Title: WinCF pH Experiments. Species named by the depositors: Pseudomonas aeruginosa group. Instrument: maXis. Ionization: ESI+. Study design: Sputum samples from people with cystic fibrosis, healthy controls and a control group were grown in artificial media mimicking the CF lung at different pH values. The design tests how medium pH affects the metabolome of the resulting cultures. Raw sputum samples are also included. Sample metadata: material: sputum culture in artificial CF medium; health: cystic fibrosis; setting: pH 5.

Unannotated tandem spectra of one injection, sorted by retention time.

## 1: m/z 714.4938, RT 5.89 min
Weak (≤ 10 %): m/z 433.2548 / 301.3654 / 300.3477 / 299.3433 / 268.8329 / 252.2634 / 184.0743 / 123.1149
Medium (10–30 %): m/z 437.1918 / 301.2943 / 300.2900 / 211.2042
Strong (30–70 %): m/z 283.2804
Very strong (> 70 %): m/z 282.2783

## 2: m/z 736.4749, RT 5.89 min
Weak (≤ 10 %): m/z 437.2899 / 436.1932 / 435.1725 / 373.1123 / 339.2064 / 323.2145 / 322.2711 / 321.2436 / 319.2315 / 300.3001 / 164.9155
Medium (10–30 %): m/z 438.1984 / 184.0732
Very strong (> 70 %): m/z 437.1931

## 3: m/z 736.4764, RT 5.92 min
Medium (10–30 %): m/z 438.2011 / 437.2393 / 407.1999 / 406.7548 / 395.1172 / 392.7382 / 339.3748 / 321.2410 / 321.1701 / 320.2350 / 319.2245 / 167.8950
Strong (30–70 %): m/z 184.0736
Very strong (> 70 %): m/z 437.1939

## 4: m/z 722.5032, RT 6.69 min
Medium (10–30 %): m/z 667.4896 / 579.3385 / 577.5144 / 354.2215 / 335.2573 / 265.1647 / 185.0770 / 131.0703
Strong (30–70 %): m/z 666.4827 / 542.4936 / 291.2314 / 177.1118
Very strong (> 70 %): m/z 184.0741 / 133.0868

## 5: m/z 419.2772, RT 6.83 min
Weak (≤ 10 %): m/z 362.7560 / 345.2297 / 337.2106 / 331.0737 / 198.9666 / 171.1196 / 142.0564
Medium (10–30 %): m/z 357.2236 / 334.1805 / 293.1373 / 171.0662 / 149.0210 / 112.1068
Very strong (> 70 %): m/z 419.2783

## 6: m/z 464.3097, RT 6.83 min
Medium (10–30 %): m/z 374.9116 / 368.1683 / 341.2341 / 322.3177 / 266.1898 / 223.0880 / 201.1060 / 140.1486 / 125.0057
Strong (30–70 %): m/z 184.0773 / 140.0733 / 133.0871 / 121.1074
Very strong (> 70 %): m/z 464.3079

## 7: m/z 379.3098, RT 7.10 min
Medium (10–30 %): m/z 349.8135 / 331.4102 / 319.3881 / 297.1739 / 225.1413 / 216.9759 / 189.1267 / 189.0939 / 185.0863 / 143.0794 / 137.1341 / 128.0825 / 127.0789
Very strong (> 70 %): m/z 379.3124

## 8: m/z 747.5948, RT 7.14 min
Weak (≤ 10 %): m/z 606.5554 / 489.4670 / 320.2730 / 267.1213 / 204.0868 / 185.0765 / 181.9894 / 177.1102 / 175.1000 / 138.0578 / 104.1078
Medium (10–30 %): m/z 605.5471 / 133.0851
Very strong (> 70 %): m/z 184.0747

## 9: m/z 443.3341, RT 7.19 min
Weak (≤ 10 %): m/z 323.3828 / 311.2910 / 296.3419 / 250.1807 / 245.0947 / 175.0172 / 156.1372 / 147.1186 / 135.0033 / 133.0863 / 129.1398 / 107.0880 / 104.9941
Very strong (> 70 %): m/z 443.3335

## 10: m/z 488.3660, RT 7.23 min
Medium (10–30 %): m/z 486.4161 / 379.0724 / 355.2253 / 342.1898 / 338.2009 / 330.0766 / 199.1351 / 173.0468 / 167.0978 / 159.0267 / 151.1164 / 103.1044
Strong (30–70 %): m/z 165.0291
Very strong (> 70 %): m/z 488.3604

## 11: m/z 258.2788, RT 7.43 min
Weak (≤ 10 %): m/z 248.0972 / 201.0214 / 191.0147 / 188.0708 / 187.1118 / 174.8370 / 174.0547 / 147.0688 / 146.0605 / 130.0629 / 117.0470 / 109.1028 / 102.0895
Very strong (> 70 %): m/z 175.0634

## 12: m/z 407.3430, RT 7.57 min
Weak (≤ 10 %): m/z 385.2776 / 363.3251 / 362.2650 / 270.1446 / 196.1030 / 191.1741 / 191.0284 / 166.9948 / 149.0234 / 147.1161 / 137.1084 / 124.9990 / 102.0674
Very strong (> 70 %): m/z 407.3432

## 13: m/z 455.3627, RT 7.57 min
Strong (30–70 %): m/z 439.3423 / 383.3486 / 341.3062 / 214.0877 / 182.0977 / 168.0793 / 155.0117 / 144.0815 / 133.0893
Very strong (> 70 %): m/z 453.3423 / 438.3395 / 382.3467 / 378.3116 / 188.0701

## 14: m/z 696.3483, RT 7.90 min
Medium (10–30 %): m/z 637.4228 / 371.2371 / 301.8970 / 260.1404 / 228.0375 / 184.0723 / 163.0961
Strong (30–70 %): m/z 659.2867 / 638.3163 / 582.2413 / 525.1781 / 165.1135
Very strong (> 70 %): m/z 637.3023 / 581.2417

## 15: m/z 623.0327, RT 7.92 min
Medium (10–30 %): m/z 619.3163 / 497.3794 / 341.2010 / 337.1010 / 258.1439 / 209.0820 / 183.9468
Strong (30–70 %): m/z 621.3065 / 558.0128 / 541.0095 / 413.9745 / 177.1144
Very strong (> 70 %): m/z 623.0337 / 540.0085

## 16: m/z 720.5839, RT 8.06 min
Weak (≤ 10 %): m/z 603.5459 / 580.5349 / 579.5222 / 373.2127 / 339.2877 / 321.7835 / 308.2944 / 189.8629 / 185.0772 / 184.1277 / 124.9998
Medium (10–30 %): m/z 578.5212 / 577.5194
Very strong (> 70 %): m/z 184.0742

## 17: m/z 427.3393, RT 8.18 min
Weak (≤ 10 %): m/z 380.1252 / 379.1918 / 332.2102 / 258.0831 / 231.1760 / 206.1177 / 159.1042 / 159.0816 / 149.1337 / 111.1156 / 89.0786
Medium (10–30 %): m/z 383.3136 / 123.1215
Very strong (> 70 %): m/z 427.3382

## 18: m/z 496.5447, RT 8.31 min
Weak (≤ 10 %): m/z 478.4040 / 217.0870 / 109.0613
Medium (10–30 %): m/z 449.1996 / 286.3251 / 284.2985 / 272.2848 / 268.2968 / 259.2755 / 255.2920 / 254.2853 / 141.0677 / 140.0692
Very strong (> 70 %): m/z 496.5442

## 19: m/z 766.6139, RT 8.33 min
Weak (≤ 10 %): m/z 577.5153 / 497.3530 / 362.3005 / 222.1814 / 206.1504
Medium (10–30 %): m/z 709.5242 / 408.3112 / 266.1705 / 236.1611 / 221.1770 / 186.0784
Strong (30–70 %): m/z 250.1771 / 185.0764
Very strong (> 70 %): m/z 184.0741

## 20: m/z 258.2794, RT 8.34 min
Weak (≤ 10 %): m/z 243.1906 / 225.0906 / 212.1196 / 202.0685 / 198.2215 / 162.0716 / 148.0668 / 104.0490 / 65.8987
Medium (10–30 %): m/z 188.0692 / 176.0665 / 147.0671 / 146.0608
Very strong (> 70 %): m/z 175.0628

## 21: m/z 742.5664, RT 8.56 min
Weak (≤ 10 %): m/z 742.5652 / 602.5312 / 250.9956 / 213.0237 / 185.0739 / 184.1028 / 164.0063 / 138.0574 / 120.9694
Medium (10–30 %): m/z 683.4996 / 605.5528 / 604.5370
Strong (30–70 %): m/z 603.5335
Very strong (> 70 %): m/z 184.0738

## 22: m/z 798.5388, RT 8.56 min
Weak (≤ 10 %): m/z 445.2696 / 262.2512
Medium (10–30 %): m/z 739.4669 / 657.5839 / 578.5950 / 518.5281 / 508.3894 / 382.4115 / 193.1194 / 185.0792 / 184.9646 / 138.0574 / 133.0885
Very strong (> 70 %): m/z 184.0748

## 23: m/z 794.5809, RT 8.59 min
Medium (10–30 %): m/z 691.4304 / 655.5637 / 653.5437 / 634.6203 / 599.5118 / 556.8000 / 409.2736 / 343.3520 / 341.2961 / 212.1656 / 185.0757 / 164.0130 / 103.0114
Very strong (> 70 %): m/z 184.0733

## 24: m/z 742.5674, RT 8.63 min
Weak (≤ 10 %): m/z 684.4793 / 606.5549 / 605.6115 / 604.6205 / 341.3025 / 308.2981 / 246.2409 / 124.0164 / 120.9608
Medium (10–30 %): m/z 605.5493 / 604.5386 / 219.1711
Strong (30–70 %): m/z 603.5337
Very strong (> 70 %): m/z 184.0738

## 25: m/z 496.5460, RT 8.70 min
Medium (10–30 %): m/z 494.4181 / 478.5330 / 323.1359 / 286.3098 / 283.3175 / 254.2843 / 241.1737 / 240.2701 / 192.1841 / 184.0708 / 98.9825 / 93.1290
Strong (30–70 %): m/z 268.2996
Very strong (> 70 %): m/z 496.5435

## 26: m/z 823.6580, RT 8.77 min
Weak (≤ 10 %): m/z 477.2870 / 425.3477
Medium (10–30 %): m/z 767.4978 / 532.2321 / 496.5438 / 442.3349 / 423.9830 / 185.0724 / 138.0549 / 113.1488
Strong (30–70 %): m/z 441.3318 / 424.3272 / 184.0735
Very strong (> 70 %): m/z 423.3248

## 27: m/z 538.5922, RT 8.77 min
Medium (10–30 %): m/z 536.5793 / 505.3412 / 496.5503 / 494.3425 / 401.2569 / 397.3654 / 367.3826 / 366.4383 / 295.1484 / 282.3151 / 184.0761 / 140.0684 / 139.0798
Very strong (> 70 %): m/z 538.5923

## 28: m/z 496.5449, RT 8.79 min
Medium (10–30 %): m/z 478.5263 / 447.3269 / 399.2886 / 285.7113 / 282.3173 / 268.3016 / 258.2725 / 254.2850 / 226.2550 / 190.0215 / 184.0767 / 155.0119 / 114.1321
Very strong (> 70 %): m/z 496.5405

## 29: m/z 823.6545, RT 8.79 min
Medium (10–30 %): m/z 821.5599 / 761.5693 / 563.3721 / 539.3041 / 443.3336 / 442.3424 / 441.3342 / 422.7603 / 421.3358 / 372.2182 / 366.1380 / 213.0091
Strong (30–70 %): m/z 423.3227
Very strong (> 70 %): m/z 184.0749

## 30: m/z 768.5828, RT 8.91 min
Weak (≤ 10 %): m/z 766.5419 / 724.4899 / 687.2390 / 455.8004 / 415.2699 / 297.1020 / 292.2109 / 285.1977 / 214.0927 / 146.9836
Medium (10–30 %): m/z 768.5820 / 185.0761 / 164.0104
Very strong (> 70 %): m/z 184.0741

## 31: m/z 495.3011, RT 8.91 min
Weak (≤ 10 %): m/z 493.3204 / 492.5681 / 478.5080 / 477.3919 / 282.3281 / 258.3133 / 240.2685 / 221.2304 / 195.1773 / 184.0736 / 174.1466 / 145.1003 / 91.0537
Very strong (> 70 %): m/z 495.2999

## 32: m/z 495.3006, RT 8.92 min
Weak (≤ 10 %): m/z 479.5470 / 478.5400 / 395.3545 / 383.3684 / 369.1072 / 241.2695 / 239.2422 / 191.1055
Medium (10–30 %): m/z 467.2187 / 363.1954 / 258.2717 / 254.2868 / 109.1070
Very strong (> 70 %): m/z 495.2994

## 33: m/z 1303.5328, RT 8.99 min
Weak (≤ 10 %): m/z 1125.6173 / 759.5632 / 702.2665 / 686.7038 / 677.5047 / 523.4781 / 385.0359
Medium (10–30 %): m/z 1158.2615 / 681.3684 / 680.4518 / 621.3147 / 184.1032
Strong (30–70 %): m/z 680.3627
Very strong (> 70 %): m/z 679.3638

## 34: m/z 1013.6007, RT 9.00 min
Weak (≤ 10 %): m/z 622.3099 / 395.3000 / 395.2118 / 391.3174 / 391.2425 / 390.3324 / 389.3395 / 389.2606 / 371.3216
Medium (10–30 %): m/z 644.2909 / 394.3019 / 391.2838
Strong (30–70 %): m/z 643.2936
Very strong (> 70 %): m/z 393.2975

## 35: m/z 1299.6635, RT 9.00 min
Weak (≤ 10 %): m/z 682.3391 / 681.3774 / 680.4725 / 679.4722 / 675.5187 / 643.2962 / 622.3050 / 621.3082 / 167.0822
Medium (10–30 %): m/z 683.2183 / 676.5199 / 676.3282
Strong (30–70 %): m/z 680.3677
Very strong (> 70 %): m/z 679.3658

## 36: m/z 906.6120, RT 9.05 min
Weak (≤ 10 %): m/z 335.1767 / 287.1466 / 285.1681 / 285.1388
Medium (10–30 %): m/z 644.2927 / 623.3167 / 622.3096 / 509.1892 / 286.3149 / 286.1798 / 283.0126
Strong (30–70 %): m/z 565.2466 / 288.1960
Very strong (> 70 %): m/z 621.3079

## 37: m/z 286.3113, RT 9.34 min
Medium (10–30 %): m/z 259.1222 / 243.1473 / 192.0437 / 187.0902 / 183.0637 / 160.0761 / 107.0653 / 98.0985 / 96.0929 / 64.9886
Strong (30–70 %): m/z 188.0680 / 186.0541 / 176.0679
Very strong (> 70 %): m/z 175.0612

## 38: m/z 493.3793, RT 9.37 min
Medium (10–30 %): m/z 453.3296 / 435.3411 / 406.3331 / 375.2003 / 363.1131 / 258.2738 / 215.1235 / 182.0860 / 167.1002
Strong (30–70 %): m/z 452.3384 / 434.3220
Very strong (> 70 %): m/z 451.3298 / 433.3205 / 405.3289

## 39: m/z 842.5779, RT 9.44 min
Medium (10–30 %): m/z 783.5615 / 782.5583 / 771.5301 / 575.4956 / 498.2484 / 427.3524 / 323.1501 / 293.1916 / 220.1801 / 219.1959 / 175.1367 / 117.0512
Strong (30–70 %): m/z 184.0722
Very strong (> 70 %): m/z 219.1744

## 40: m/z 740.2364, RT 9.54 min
Medium (10–30 %): m/z 717.2197 / 702.2139 / 679.2911 / 650.4066 / 451.0262 / 403.3530 / 267.2612 / 208.9384 / 202.8605 / 185.0764 / 184.0735
Strong (30–70 %): m/z 701.2095 / 700.2069
Very strong (> 70 %): m/z 699.2098

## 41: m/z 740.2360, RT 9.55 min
Weak (≤ 10 %): m/z 717.2127 / 683.4916 / 537.5372 / 493.3487 / 479.1258 / 214.1681 / 185.0757 / 133.0897
Medium (10–30 %): m/z 703.2049 / 702.2155
Strong (30–70 %): m/z 701.2095 / 700.2139 / 184.0726
Very strong (> 70 %): m/z 699.2101

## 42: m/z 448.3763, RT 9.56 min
Strong (30–70 %): m/z 433.3290 / 419.3706 / 373.1736 / 344.0227 / 279.2667 / 197.0616 / 187.1498 / 181.1643 / 163.1131 / 147.0003
Very strong (> 70 %): m/z 448.3809 / 407.3288 / 406.3339 / 124.0916

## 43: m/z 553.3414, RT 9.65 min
Weak (≤ 10 %): m/z 498.3304 / 420.2344 / 371.7851 / 270.2865 / 270.1806 / 235.0485 / 231.0854 / 189.0501 / 133.1046
Medium (10–30 %): m/z 499.2911 / 498.2845 / 492.5487 / 441.2155
Very strong (> 70 %): m/z 497.2811

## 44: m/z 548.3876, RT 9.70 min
Weak (≤ 10 %): m/z 530.5342 / 497.2715 / 476.2989 / 419.2968 / 363.1160 / 251.0409 / 115.0823 / 98.0218
Medium (10–30 %): m/z 475.2931 / 365.1736 / 364.1751 / 307.1086
Strong (30–70 %): m/z 419.2357
Very strong (> 70 %): m/z 363.1717

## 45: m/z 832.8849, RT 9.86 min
Weak (≤ 10 %): m/z 549.3635 / 547.4177 / 538.5911 / 469.3687 / 469.3291 / 468.5382 / 466.6572 / 273.6947 / 205.1289 / 177.1181 / 119.0881
Medium (10–30 %): m/z 184.0724
Strong (30–70 %): m/z 467.5373
Very strong (> 70 %): m/z 466.5337

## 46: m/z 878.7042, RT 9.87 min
Medium (10–30 %): m/z 604.6536 / 603.5544 / 536.8056 / 506.9386 / 433.3669 / 430.6526 / 400.2190 / 305.9761 / 266.2743 / 259.8715 / 131.0783
Strong (30–70 %): m/z 467.5377 / 260.1621
Very strong (> 70 %): m/z 466.5339

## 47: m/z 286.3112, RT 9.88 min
Weak (≤ 10 %): m/z 272.1119 / 180.0826 / 159.0692 / 148.0773 / 147.0663
Medium (10–30 %): m/z 202.0833 / 201.0725 / 189.0785 / 188.0703 / 186.0559 / 176.0681 / 174.0555 / 146.0612
Very strong (> 70 %): m/z 175.0635

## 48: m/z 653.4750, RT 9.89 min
Medium (10–30 %): m/z 651.5222 / 635.6123 / 616.6058 / 467.5368 / 466.5330 / 331.3415 / 265.2744 / 242.8096 / 191.1795 / 133.0701 / 133.0014 / 132.1066
Strong (30–70 %): m/z 653.4745
Very strong (> 70 %): m/z 264.2692

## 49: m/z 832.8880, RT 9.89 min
Weak (≤ 10 %): m/z 695.4409 / 521.3521 / 479.3788 / 441.3022 / 433.3627 / 372.4295 / 326.1625 / 198.1236 / 177.1075 / 166.1201
Medium (10–30 %): m/z 468.5441 / 184.0727
Strong (30–70 %): m/z 467.5362
Very strong (> 70 %): m/z 466.5352

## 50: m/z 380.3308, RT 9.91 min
Medium (10–30 %): m/z 342.4138 / 281.1532 / 264.0990 / 242.9613 / 229.0955 / 205.0420 / 184.9890 / 182.0968 / 171.0625 / 164.0667 / 142.8488 / 137.1411 / 120.9871
Very strong (> 70 %): m/z 380.3309

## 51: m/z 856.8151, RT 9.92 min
Weak (≤ 10 %): m/z 758.6215 / 723.5682 / 676.6591 / 659.7011 / 509.2325 / 326.9922 / 311.2909 / 293.3237 / 293.1136 / 124.0874
Medium (10–30 %): m/z 646.6732 / 577.5195
Strong (30–70 %): m/z 467.5366
Very strong (> 70 %): m/z 466.5358

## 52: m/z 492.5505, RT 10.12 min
Weak (≤ 10 %): m/z 241.0379 / 133.0816 / 109.0697 / 60.9992
Medium (10–30 %): m/z 453.8120 / 446.3648 / 444.3639 / 437.3731 / 327.2078 / 270.3407 / 216.9260 / 135.1118 / 123.0797
Very strong (> 70 %): m/z 492.5476

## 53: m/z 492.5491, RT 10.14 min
Medium (10–30 %): m/z 490.5305 / 490.4653 / 476.5447 / 451.3294 / 373.1389 / 308.2923 / 284.2938 / 282.3136 / 268.2951 / 247.2367 / 242.2852 / 222.1239 / 163.0044
Very strong (> 70 %): m/z 492.5521

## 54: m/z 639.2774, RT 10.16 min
Weak (≤ 10 %): m/z 639.2789 / 395.0557 / 336.1812 / 272.2056 / 243.1751 / 213.1640 / 189.1656
Medium (10–30 %): m/z 335.1760 / 280.1155 / 223.0524 / 215.1418 / 147.1188
Strong (30–70 %): m/z 271.2060
Very strong (> 70 %): m/z 279.1143

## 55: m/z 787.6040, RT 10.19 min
Weak (≤ 10 %): m/z 787.5936 / 784.5842 / 783.5634 / 724.4926 / 648.5227 / 466.5347 / 426.4742 / 392.3451 / 316.2063 / 211.2464 / 187.0714
Medium (10–30 %): m/z 510.5641 / 185.0789
Very strong (> 70 %): m/z 184.0737

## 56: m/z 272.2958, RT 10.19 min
Medium (10–30 %): m/z 234.0656 / 230.1397 / 202.0865 / 198.0595 / 189.1117 / 188.0712 / 186.0587 / 177.1420 / 176.0676 / 157.1199 / 148.0877 / 147.0670 / 107.0881
Very strong (> 70 %): m/z 175.0634

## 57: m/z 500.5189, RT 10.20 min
Medium (10–30 %): m/z 497.5442 / 429.3216 / 390.4692 / 303.2426 / 285.2651 / 264.1219 / 208.8974 / 198.2190 / 193.0009 / 177.1129 / 163.0145 / 162.9942
Strong (30–70 %): m/z 158.9642
Very strong (> 70 %): m/z 500.5201

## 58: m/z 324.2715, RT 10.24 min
Weak (≤ 10 %): m/z 270.2922 / 267.8272 / 267.1283 / 265.1455 / 263.2375 / 224.1465 / 200.1041 / 184.2141 / 126.0348 / 112.0207 / 99.0136
Medium (10–30 %): m/z 226.1359 / 179.0653
Very strong (> 70 %): m/z 324.2719

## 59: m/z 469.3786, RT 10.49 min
Weak (≤ 10 %): m/z 344.2298 / 289.1761 / 271.3246 / 109.1009
Medium (10–30 %): m/z 469.3782 / 287.1752 / 270.3116 / 242.2803 / 179.1769 / 177.1605 / 130.1016 / 104.9717
Very strong (> 70 %): m/z 467.5408 / 466.5335

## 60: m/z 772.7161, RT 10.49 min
Weak (≤ 10 %): m/z 769.6740 / 511.5572 / 510.5605 / 496.5695 / 429.2554 / 261.1647 / 238.1368 / 206.8892 / 200.9737 / 191.0561 / 184.0728
Medium (10–30 %): m/z 260.1667
Strong (30–70 %): m/z 495.5676
Very strong (> 70 %): m/z 494.5673
